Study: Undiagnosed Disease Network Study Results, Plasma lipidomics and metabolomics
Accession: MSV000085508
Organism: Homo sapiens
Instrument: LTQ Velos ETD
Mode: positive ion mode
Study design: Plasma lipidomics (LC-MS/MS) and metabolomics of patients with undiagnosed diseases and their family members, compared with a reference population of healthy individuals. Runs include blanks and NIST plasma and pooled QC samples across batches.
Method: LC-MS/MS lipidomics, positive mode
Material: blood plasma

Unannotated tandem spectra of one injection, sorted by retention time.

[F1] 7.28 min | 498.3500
**>50%** 184.0737
**10-50%** 185.0772 / 186.0780
**<10%** 104.1071 / 105.1105 / 125.0001 / 480.3378 / 498.3497

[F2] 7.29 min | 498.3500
**>50%** 184.0670 / 479.4182 / 480.3846
**10-50%** 185.0540 / 186.0679
**<10%** 104.1430 / 124.9926 / 478.3782 / 481.3251 / 498.3434

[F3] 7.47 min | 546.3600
**>50%** 184.0737
**10-50%** 104.1070 / 146.9821 / 486.2683 / 487.2715 / 546.3563
**<10%** 124.9999 / 133.0863 / 147.9854 / 148.9859 / 258.1111 / 339.2899 / 340.2931 / 341.2962 / 363.2924 / 485.2682 / 528.3461

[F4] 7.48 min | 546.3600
**>50%** 486.3090 / 528.3847
**10-50%** 184.0713 / 487.2830 / 529.3410
**<10%** 125.1077 / 373.0938 / 451.2272 / 469.3234 / 485.3484 / 495.3140 / 510.4872 / 511.3260 / 527.5026 / 529.9775 / 537.6199

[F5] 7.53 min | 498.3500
**>50%** 184.0736
**10-50%** 104.1070 / 105.1102 / 185.0772 / 186.0779 / 498.3463
**<10%** 106.1105 / 124.9999 / 258.1102 / 314.2770 / 315.2805 / 479.3325 / 480.3354

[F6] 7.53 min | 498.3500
**>50%** 479.3271
**10-50%** 184.0796 / 480.3718
**<10%** 104.0868 / 105.1072 / 185.0718 / 186.0840

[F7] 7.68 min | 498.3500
**>50%** 184.0736
**10-50%** 104.1070 / 105.1103 / 185.0773 / 186.0780 / 498.3472
**<10%** 106.1102 / 124.9999 / 258.1111 / 313.2762 / 314.2806 / 315.2806 / 480.3369

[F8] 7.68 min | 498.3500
**>50%** 479.3896 / 480.3373
**10-50%** 104.0814 / 184.0552 / 185.0364
**<10%** 105.0746 / 186.0428 / 478.3269 / 481.2388

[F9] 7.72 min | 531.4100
**>50%** 184.0737
**10-50%** 104.1070 / 105.1103 / 185.0774 / 186.0780 / 512.3936 / 513.3959
**<10%** 106.1108 / 258.1111 / 259.1139 / 347.3380 / 348.3401

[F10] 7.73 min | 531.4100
**>50%** 512.4208
**10-50%** 184.0688 / 513.3523
**<10%** 185.0729 / 186.0654

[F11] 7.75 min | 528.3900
**>50%** 184.0736
**10-50%** 104.1070 / 510.3835 / 528.3938
**<10%** 258.1104 / 345.3278

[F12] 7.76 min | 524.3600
**>50%** 505.4265 / 506.3576
**10-50%** 184.0854 / 185.0665
**<10%** 186.0871 / 504.3247

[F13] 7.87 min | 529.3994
**>50%** 184.0736
**10-50%** 104.1070 / 185.0773
**<10%** 105.1102 / 258.1106 / 347.3376 / 512.3927

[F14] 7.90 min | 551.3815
**>50%** 492.3408
**10-50%** 533.4338
**<10%** 323.3314 / 363.2430 / 377.2976 / 393.3432 / 421.1373 / 437.3674 / 463.4215 / 491.2842 / 493.2782 / 505.4230 / 515.2267 / 522.4464 / 532.5328 / 534.4036 / 542.3295 / 543.0827

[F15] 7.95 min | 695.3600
**>50%** 677.5189 / 686.6134
**10-50%** 377.2353 / 393.1175 / 407.2470 / 409.2029 / 477.3520 / 507.2185 / 509.3920 / 565.3258 / 581.3302 / 607.1391 / 621.3488 / 635.4701 / 637.3531 / 656.7609 / 678.5893 / 687.4575

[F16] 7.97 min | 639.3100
**>50%** 583.2499
**10-50%** 526.1846 / 527.1871 / 582.2467 / 639.3129
**<10%** 337.0243 / 338.0270 / 339.0302 / 393.0869 / 394.0901 / 395.0926 / 470.1234 / 471.1245 / 525.1782 / 581.2421

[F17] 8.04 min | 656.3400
**>50%** 639.4050
**10-50%** 638.6725
**<10%** 412.1427 / 439.4009 / 526.1458 / 553.5500 / 568.3033 / 580.5886 / 595.1671 / 596.4268 / 597.3551 / 598.4084 / 599.4771 / 600.2867 / 612.4273 / 621.4834 / 644.9443 / 647.7866

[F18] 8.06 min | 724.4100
**>50%** 706.4980 / 707.4341
**10-50%** 395.2924 / 421.2142 / 520.5572 / 594.3815 / 603.2267 / 636.3677 / 663.4091 / 664.5136 / 665.4341 / 666.4247 / 688.7177 / 689.5562 / 690.4788 / 692.5260 / 705.6584 / 716.0563

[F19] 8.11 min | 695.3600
**>50%** 635.3120 / 677.5092
**10-50%** 395.2976 / 423.2865 / 433.2595 / 451.2764 / 493.1976 / 495.1861 / 521.3406 / 565.3449 / 577.2913 / 607.3967 / 621.4423 / 634.3702 / 637.4179 / 651.2610 / 676.5447 / 678.4671

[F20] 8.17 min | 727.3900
**>50%** 669.3327
**10-50%** 369.1834 / 613.2697 / 727.3859
**<10%** 97.0328 / 102.9092 / 119.1331 / 123.0408 / 133.1282 / 154.8391 / 179.7832 / 288.3056 / 295.0276 / 314.9013 / 485.3954 / 497.7734 / 557.2066 / 661.6644

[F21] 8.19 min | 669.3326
**>50%** 369.1834 / 557.2083 / 613.2709
**10-50%** 181.0265 / 283.1103 / 313.1208 / 669.3331
**<10%** 189.0316 / 227.0476 / 245.0944 / 257.0584 / 297.1260 / 339.1732 / 353.1887 / 370.1866 / 383.1991 / 501.1453 / 614.2789

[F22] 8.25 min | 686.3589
**>50%** 669.3450
**<10%** 369.2472 / 386.2726 / 401.2578 / 627.3469 / 651.4214 / 667.8340

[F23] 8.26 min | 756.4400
**>50%** 669.3328
**10-50%** 369.1829 / 613.2693 / 756.4388
**<10%** 97.0645 / 104.1060 / 122.0465 / 133.0861 / 174.8104 / 182.1270 / 184.0730 / 220.0177 / 244.2394 / 255.1630 / 449.9527 / 482.0867 / 512.9761 / 557.2082

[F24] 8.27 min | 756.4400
**>50%** 669.3283
**<10%** 311.2610 / 626.5818 / 635.5730 / 670.2049 / 696.4121 / 703.4804 / 712.3305 / 721.4799 / 737.8541 / 738.5729 / 739.5050 / 747.4577 / 748.1361

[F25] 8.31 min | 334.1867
**>50%** 316.1921 / 317.2624
**10-50%** 95.1176 / 97.0858 / 101.1402 / 109.0750 / 113.0845 / 123.1546 / 127.1570 / 139.1360 / 149.1339 / 157.1393 / 169.1279 / 171.0879 / 215.2426 / 229.2655 / 274.2252 / 299.2668

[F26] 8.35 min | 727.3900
**>50%** 669.3332
**10-50%** 613.2699 / 727.3840
**<10%** 123.0416 / 156.1163 / 237.1130 / 250.7222 / 295.1504 / 369.1827 / 475.8504 / 699.8335

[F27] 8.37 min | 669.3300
**>50%** 369.1834 / 613.2706 / 669.3325
**10-50%** 313.1208 / 557.2081
**<10%** 181.0265 / 245.0943 / 283.1102 / 339.1729 / 353.1889 / 383.1998 / 501.1459

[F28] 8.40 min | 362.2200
**>50%** 345.2059
**10-50%** 99.0720 / 113.0395 / 157.1183 / 302.0853 / 303.2122 / 327.3146 / 344.4094
**<10%** 101.1086 / 110.9445 / 115.1365 / 123.1593 / 133.1753 / 141.1535 / 215.1764 / 232.1942 / 316.8483 / 343.3961

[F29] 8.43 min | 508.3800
**>50%** 104.0846
**10-50%** 184.1706 / 489.3876 / 490.3687 / 491.3058
**<10%** 123.1440 / 320.9109 / 377.2635 / 407.2805 / 419.3232 / 431.3184 / 445.3550 / 447.4695 / 448.3012 / 449.2759 / 450.3932 / 472.3915 / 473.4143

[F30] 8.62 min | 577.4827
**>50%** 559.4505
**10-50%** 541.4670
**<10%** 263.2365 / 279.2056 / 289.2327 / 357.3612 / 375.3732 / 391.4059 / 401.2990 / 403.3626 / 421.4027 / 433.3792 / 435.3441 / 447.3602 / 513.4620 / 523.4540 / 560.2748 / 568.8889

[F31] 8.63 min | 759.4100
**>50%** 401.2094
**10-50%** 184.0735 / 283.2636 / 284.2669 / 701.3591
**<10%** 123.0416 / 133.0863 / 164.9215 / 189.0330 / 195.1004 / 241.0629 / 245.0937 / 301.1567 / 315.1367 / 371.1984 / 645.3038 / 661.4583 / 759.4042

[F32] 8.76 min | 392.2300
**>50%** 374.3249 / 375.1749
**10-50%** 99.0628 / 109.1454 / 111.1120 / 148.9955 / 150.0870 / 157.0567 / 195.1288 / 265.2776 / 279.2773 / 280.1953 / 293.3575 / 321.3473 / 332.2060 / 356.3643 / 357.2729
**<10%** 123.1577

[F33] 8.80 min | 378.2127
**>50%** 360.3228 / 361.1992
**10-50%** 97.0880 / 99.0500 / 101.0460 / 109.1192 / 110.9307 / 113.1211 / 114.9923 / 121.0910 / 123.1109 / 157.1240 / 195.1035 / 248.2719 / 318.1154 / 342.7447 / 343.3501 / 359.4299

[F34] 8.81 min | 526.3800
**>50%** 184.0486 / 508.3952
**10-50%** 185.0494 / 186.0546 / 507.4380 / 509.3863
**<10%** 125.0180 / 283.2830 / 327.1475 / 466.3225 / 506.4230 / 517.7522

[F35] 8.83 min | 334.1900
**>50%** 316.2108 / 317.1689
**10-50%** 97.1350 / 99.1112 / 101.0451 / 109.1445 / 113.0477 / 115.1144 / 149.1451 / 157.1171 / 167.1104 / 169.1060 / 171.0694 / 215.1446 / 257.1341 / 274.2543 / 276.2537 / 299.1435

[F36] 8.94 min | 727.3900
**>50%** 597.3813 / 667.4612 / 669.4249 / 709.5621
**10-50%** 367.1575 / 397.2684 / 409.3283 / 423.2227 / 467.3076 / 497.3790 / 525.1795 / 539.3581 / 595.2877 / 639.5308 / 653.2947 / 683.3671 / 692.6614 / 710.4123

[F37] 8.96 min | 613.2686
**>50%** 313.1204 / 557.2074
**10-50%** 283.1100 / 369.1830 / 613.2695
**<10%** 123.0417 / 181.0263 / 181.0835 / 189.0315 / 195.0994 / 227.0475 / 245.0942 / 257.0581 / 297.1265 / 327.1360 / 353.1880 / 383.2000 / 501.1449

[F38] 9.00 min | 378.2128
**>50%** 360.2883 / 361.1755
**10-50%** 85.1140 / 97.0573 / 99.0785 / 101.1257 / 111.0904 / 113.0576 / 115.0578 / 123.1195 / 141.0993 / 155.1045 / 157.0458 / 248.1053 / 318.2603 / 320.1101 / 342.0678 / 359.3221

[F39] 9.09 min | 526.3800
**>50%** 507.4185
**10-50%** 184.1892 / 185.0931 / 508.2116
**<10%** 186.1277

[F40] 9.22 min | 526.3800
**>50%** 508.3579
**10-50%** 184.0745 / 507.4187
**<10%** 185.0784 / 186.0634 / 506.5112 / 509.1788

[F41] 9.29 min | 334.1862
**>50%** 316.2448 / 317.1317
**10-50%** 99.1304 / 101.0466 / 109.1143 / 113.0838 / 115.1317 / 123.0933 / 149.0872 / 157.1634 / 167.1451 / 169.1161 / 171.1758 / 204.1454 / 215.1464 / 274.2445 / 276.1078 / 299.1653

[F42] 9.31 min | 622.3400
**>50%** 562.4026 / 604.5056 / 605.4774
**10-50%** 481.4792 / 492.3153 / 506.3676 / 561.7454 / 563.3106 / 587.2467 / 603.5677 / 613.2157 / 614.1202
**<10%** 491.3881 / 519.2363 / 534.4988 / 548.4085 / 564.3922 / 578.4448

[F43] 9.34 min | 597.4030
**>50%** 219.1630
**10-50%** 579.5781 / 580.3999
**<10%** 203.2058 / 237.2032 / 295.1615 / 309.2027 / 311.2365 / 353.1081 / 409.2640 / 467.1935 / 483.3646 / 509.2729 / 523.4340 / 524.2914 / 537.3152 / 539.2668 / 578.5620

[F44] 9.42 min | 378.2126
**>50%** 99.0513 / 360.3030 / 361.2042
**10-50%** 97.1305 / 101.1243 / 111.1500 / 113.1454 / 115.1182 / 123.1203 / 141.1248 / 157.1413 / 159.1206 / 195.2312 / 248.2300 / 318.2253 / 343.2508 / 359.4393
**<10%** 139.1341

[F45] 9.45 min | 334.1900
**>50%** 316.2127 / 317.1868
**10-50%** 99.0994 / 101.0550 / 109.1403 / 115.0728 / 149.0622 / 157.1145 / 167.1163 / 171.1575 / 215.1946 / 274.1388 / 299.2833
**<10%** 111.1515 / 125.1575 / 127.1225 / 131.0289 / 204.1959

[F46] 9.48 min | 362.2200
**>50%** 345.1736
**10-50%** 97.0852 / 99.0535 / 113.0628 / 157.1317 / 302.1378 / 327.2414 / 344.3109
**<10%** 101.0338 / 111.1260 / 115.0990 / 123.1451 / 139.1558 / 243.1362 / 260.2156 / 285.1179 / 299.0948 / 326.2050

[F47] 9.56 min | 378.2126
**>50%** 156.9935 / 360.2547 / 361.1594
**10-50%** 97.0953 / 99.0178 / 109.1165 / 111.1351 / 113.1387 / 115.0930 / 123.1068 / 137.1309 / 141.0964 / 195.1722 / 248.2249 / 318.2462 / 342.2213 / 343.1624 / 359.4155

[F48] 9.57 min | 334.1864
**>50%** 316.1849 / 317.1791
**10-50%** 97.1323 / 111.0148 / 113.1068 / 115.1180 / 123.1551 / 141.0965 / 155.1869 / 157.1332 / 167.1461 / 169.1878 / 171.0717 / 215.2328 / 299.1225
**<10%** 125.1387 / 204.2131 / 276.2305

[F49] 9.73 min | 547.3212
**>50%** 529.4665
**10-50%** 417.2585 / 459.2489 / 487.3437 / 489.3365 / 511.4167 / 528.5283 / 530.3968 / 538.5931
**<10%** 309.3467 / 389.2812 / 403.3110 / 471.3800 / 473.2621 / 488.4948 / 501.3364 / 503.3725 / 512.4142

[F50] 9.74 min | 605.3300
**>50%** 97.0643 / 99.0441 / 101.0595 / 109.1012 / 123.0416 / 123.0804 / 587.5208
**10-50%** 111.0807 / 113.0596 / 115.0759 / 123.1170 / 137.0577 / 181.0834 / 197.0790 / 255.1231 / 264.2668 / 267.1203 / 545.4612

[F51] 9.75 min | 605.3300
**>50%** 587.4465
**10-50%** 403.2165 / 417.2747 / 447.2975 / 475.2174 / 476.9542 / 491.3266 / 517.2530 / 543.4818 / 545.2325 / 547.2869 / 559.5771 / 561.2606 / 569.1661 / 570.3757 / 586.7009 / 588.4428 / 596.8591

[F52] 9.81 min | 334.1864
**>50%** 316.1909 / 317.2496
**10-50%** 101.0433 / 111.1109 / 113.0279 / 115.1198 / 123.1507 / 149.0847 / 157.0307 / 167.1498 / 168.9799 / 171.1789 / 215.1365 / 274.2070 / 299.2600
**<10%** 109.1352 / 257.1928 / 306.2130

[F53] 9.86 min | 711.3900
**>50%** 369.1829
**10-50%** 447.1700 / 653.3386
**<10%** 123.0417 / 133.0860 / 137.0579 / 181.0837 / 193.0838 / 195.0994 / 209.0781 / 223.0945 / 237.1106 / 251.1264 / 253.1043 / 295.1508 / 307.1519 / 597.2737 / 621.3121

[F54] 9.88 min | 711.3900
**>50%** 653.3656
**10-50%** 369.2587
**<10%** 407.3400 / 409.3267 / 447.2714 / 467.2456 / 495.2699 / 507.4443 / 509.3494 / 523.0765 / 579.4349 / 581.3342 / 597.4302 / 623.4734 / 637.4471 / 651.4805 / 693.5244 / 694.6171

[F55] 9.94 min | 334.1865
**>50%** 316.2674 / 317.1922
**10-50%** 99.1278 / 101.0736 / 109.1285 / 111.1451 / 113.1380 / 115.1577 / 141.1426 / 149.1235 / 157.1506 / 167.1643 / 169.1204 / 171.1129 / 215.2048 / 274.1780 / 299.1950
**<10%** 138.9357

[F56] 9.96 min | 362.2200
**>50%** 345.1648 / 362.2240
**10-50%** 99.0788 / 113.0967 / 156.9948 / 327.2311 / 344.3017
**<10%** 97.0864 / 101.0834 / 111.1076 / 115.0700 / 123.0417 / 139.0581 / 141.0957 / 215.0059 / 302.1744 / 326.2736 / 343.2078

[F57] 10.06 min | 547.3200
**>50%** 529.4869
**10-50%** 417.2764 / 487.2070 / 489.2965 / 511.4430 / 512.3311 / 528.5657 / 530.3970
**<10%** 415.3295 / 433.3840 / 447.3223 / 459.3570 / 471.3916 / 473.2410 / 501.4467 / 502.7529 / 503.4886 / 538.2700

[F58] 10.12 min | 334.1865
**>50%** 316.1813 / 317.2131
**10-50%** 99.0234 / 101.1048 / 109.1132 / 111.0288 / 113.1171 / 115.1488 / 123.1618 / 149.0317 / 155.0419 / 156.9174 / 167.1311 / 169.0883 / 171.0651 / 215.1130 / 274.3141 / 299.2251

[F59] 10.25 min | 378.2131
**>50%** 360.2792 / 361.2607
**10-50%** 95.0428 / 97.0607 / 99.0710 / 101.0766 / 111.0818 / 113.1307 / 115.0219 / 123.0352 / 141.1021 / 157.0847 / 171.0863 / 248.1962 / 318.0751 / 320.1864 / 343.1504 / 359.3318

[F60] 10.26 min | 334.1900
**>50%** 316.2673 / 317.1866
**10-50%** 97.1194 / 99.0840 / 101.1323 / 112.9630 / 115.1395 / 123.1410 / 131.1064 / 149.1090 / 157.0316 / 167.1109 / 169.0972 / 171.1660 / 215.1957 / 288.2418 / 299.1770
**<10%** 139.1523
